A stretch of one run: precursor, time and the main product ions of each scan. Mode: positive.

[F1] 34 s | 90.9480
m/z | abundance
72.9373 | 100.0
90.9479 | 85.7
55.9346 | 19.5
57.9349 | 7.2
59.9305 | 5.3
58.9428 | 3.1
75.9456 | 2.7
59.9923 | 1.9

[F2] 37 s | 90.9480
m/z | abundance
72.9374 | 100.0
90.9480 | 83.7
55.9346 | 18.5
57.9349 | 3.6
75.9456 | 2.1
58.9428 | 2.0
86.9398 | 2.0
87.8863 | 1.9

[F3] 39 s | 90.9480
m/z | abundance
72.9374 | 100.0
90.9479 | 82.1
55.9346 | 17.5
57.9351 | 4.5
58.9428 | 3.6
78.0681 | 1.8

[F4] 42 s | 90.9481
m/z | abundance
72.9374 | 100.0
90.9479 | 87.9
55.9346 | 17.7
57.9350 | 3.4
65.0389 | 3.3

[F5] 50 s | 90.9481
m/z | abundance
90.9479 | 100.0
72.9373 | 97.9
55.9346 | 15.1
57.9351 | 2.5
54.9659 | 1.8

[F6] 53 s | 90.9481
m/z | abundance
72.9374 | 100.0
90.9480 | 95.5
55.9346 | 16.4
65.9534 | 1.9

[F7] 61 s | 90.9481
m/z | abundance
72.9374 | 100.0
90.9480 | 90.5
55.9346 | 17.2
57.9352 | 2.6

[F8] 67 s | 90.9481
m/z | abundance
72.9374 | 100.0
90.9480 | 93.7
55.9346 | 18.0

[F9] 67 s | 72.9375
m/z | abundance
72.9374 | 100.0
55.9346 | 72.0
70.9420 | 14.9
53.9393 | 9.6
55.0544 | 7.6
54.9471 | 6.9
68.2108 | 3.7
55.5840 | 3.5
54.2729 | 3.4
63.4193 | 3.1

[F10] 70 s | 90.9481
m/z | abundance
72.9374 | 100.0
90.9480 | 74.9
55.9346 | 15.2

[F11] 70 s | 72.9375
m/z | abundance
72.9374 | 100.0
55.9346 | 57.4
70.9420 | 14.2
55.0545 | 8.8
54.9471 | 7.6
53.9392 | 4.6
50.2055 | 3.0
68.5127 | 2.8
53.2582 | 2.5

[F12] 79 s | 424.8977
m/z | abundance
90.9770 | 100.0
220.9350 | 58.2
288.9225 | 37.8
158.9644 | 1.3

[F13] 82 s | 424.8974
m/z | abundance
90.9769 | 100.0
220.9348 | 60.2
288.9223 | 37.2
158.9643 | 1.3
357.1042 | 1.3

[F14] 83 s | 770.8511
m/z | abundance
226.9517 | 100.0
158.9643 | 46.0
90.9769 | 37.2
362.9266 | 36.1
430.9141 | 27.4
294.9395 | 6.3
498.9014 | 4.2
566.8887 | 2.3
634.8759 | 1.2
227.9552 | 1.1

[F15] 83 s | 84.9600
m/z | abundance
56.9650 | 100.0
84.9599 | 30.2
74.9757 | 2.0
67.0486 | 1.1
62.9082 | 1.0

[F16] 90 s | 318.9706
m/z | abundance
80.9481 | 100.0
203.0529 | 67.0
138.9066 | 16.0
203.0158 | 2.8
82.9451 | 1.9
164.9304 | 1.6

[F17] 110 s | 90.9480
m/z | abundance
72.9374 | 100.0
90.9480 | 79.1
55.9346 | 22.1
57.9350 | 6.7

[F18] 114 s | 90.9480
m/z | abundance
72.9374 | 100.0
90.9480 | 69.6
55.9346 | 16.9
66.9687 | 5.2

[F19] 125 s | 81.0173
m/z | abundance
65.9938 | 100.0
81.0173 | 50.1
63.0067 | 15.9
64.0145 | 6.2
64.9859 | 4.5

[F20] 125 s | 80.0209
m/z | abundance
63.9979 | 100.0
65.0013 | 97.4
80.0248 | 97.3
64.9974 | 74.1
80.0210 | 32.2
62.0142 | 28.3
63.0221 | 11.4
62.0103 | 9.9
62.9902 | 4.7
63.0181 | 3.8

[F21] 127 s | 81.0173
m/z | abundance
65.9938 | 100.0
81.0173 | 50.6
63.0067 | 14.7
64.0145 | 6.4
64.9859 | 4.2

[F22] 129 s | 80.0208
m/z | abundance
63.9979 | 100.0
80.0248 | 97.2
65.0013 | 91.4
64.9973 | 72.8
80.0208 | 34.4
62.0142 | 29.3
62.0102 | 12.1
63.0220 | 10.1
63.0181 | 4.6
62.9901 | 3.6

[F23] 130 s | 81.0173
m/z | abundance
65.9937 | 100.0
81.0172 | 50.8
63.0067 | 15.6
64.0145 | 6.2
64.9859 | 3.9

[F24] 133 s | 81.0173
m/z | abundance
65.9937 | 100.0
81.0172 | 54.0
63.0066 | 16.9
64.0144 | 6.9
64.9859 | 5.5

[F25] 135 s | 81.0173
m/z | abundance
65.9937 | 100.0
81.0172 | 53.1
63.0066 | 17.0
64.0145 | 6.5
64.9859 | 4.9
53.0388 | 1.2

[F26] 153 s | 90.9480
m/z | abundance
72.9373 | 100.0
90.9479 | 79.6
55.9345 | 17.0
59.9305 | 5.5
62.0556 | 5.2

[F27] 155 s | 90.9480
m/z | abundance
72.9374 | 100.0
90.9479 | 74.2
55.9346 | 13.5
88.0914 | 3.7

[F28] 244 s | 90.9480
m/z | abundance
72.9374 | 100.0
90.9479 | 68.6
55.9346 | 14.3
57.9351 | 6.9
59.9305 | 6.8
61.0535 | 6.0
87.9540 | 5.8
56.9959 | 5.5

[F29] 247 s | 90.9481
m/z | abundance
72.9374 | 100.0
90.9480 | 86.5
57.9351 | 12.1
55.9345 | 9.4
58.9429 | 9.0
85.0850 | 6.5
66.0904 | 5.7
56.0435 | 5.6

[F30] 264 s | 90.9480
m/z | abundance
72.9374 | 100.0
90.9479 | 75.9
55.9346 | 12.1
77.9545 | 5.2

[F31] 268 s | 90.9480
m/z | abundance
72.9373 | 100.0
90.9479 | 77.3
55.9347 | 12.4
58.9428 | 12.4
57.9350 | 8.5

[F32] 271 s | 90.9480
m/z | abundance
72.9373 | 100.0
90.9479 | 84.3
55.9346 | 11.9
57.9351 | 11.4

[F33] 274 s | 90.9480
m/z | abundance
72.9373 | 100.0
90.9479 | 84.6
55.9345 | 13.0
57.9349 | 6.5
59.9305 | 5.7
67.0059 | 5.4

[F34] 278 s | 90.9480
m/z | abundance
72.9373 | 100.0
90.9479 | 88.8
55.9346 | 15.8
57.9350 | 10.8
59.0078 | 5.1

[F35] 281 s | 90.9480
m/z | abundance
72.9373 | 100.0
90.9479 | 78.7
55.9346 | 15.6

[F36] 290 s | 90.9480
m/z | abundance
72.9374 | 100.0
90.9479 | 93.0
55.9346 | 15.3
57.9351 | 8.8
81.9515 | 5.2

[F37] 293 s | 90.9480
m/z | abundance
72.9373 | 100.0
90.9479 | 66.0
55.9346 | 11.3
57.9351 | 5.8
56.9850 | 4.6

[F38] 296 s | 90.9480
m/z | abundance
72.9373 | 100.0
90.9479 | 59.7
55.9346 | 15.7
69.9041 | 5.2
74.9657 | 4.8
57.9350 | 4.4

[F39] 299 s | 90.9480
m/z | abundance
72.9373 | 100.0
90.9479 | 70.5
55.9346 | 10.9
58.9428 | 8.0
57.9350 | 7.5
55.0763 | 4.7

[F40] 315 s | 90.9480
m/z | abundance
72.9373 | 100.0
90.9479 | 66.9
55.9345 | 15.9
57.9350 | 6.9
58.9428 | 4.8

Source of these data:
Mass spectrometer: Orbitrap ID-X
Preparation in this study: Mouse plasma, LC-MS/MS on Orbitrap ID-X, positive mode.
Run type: pooled QC
Method: positive mode, Orbitrap ID-X
Dataset: Snake Metabolomics bothrops Daboia
Keywords: Snake Metabolomics
Repository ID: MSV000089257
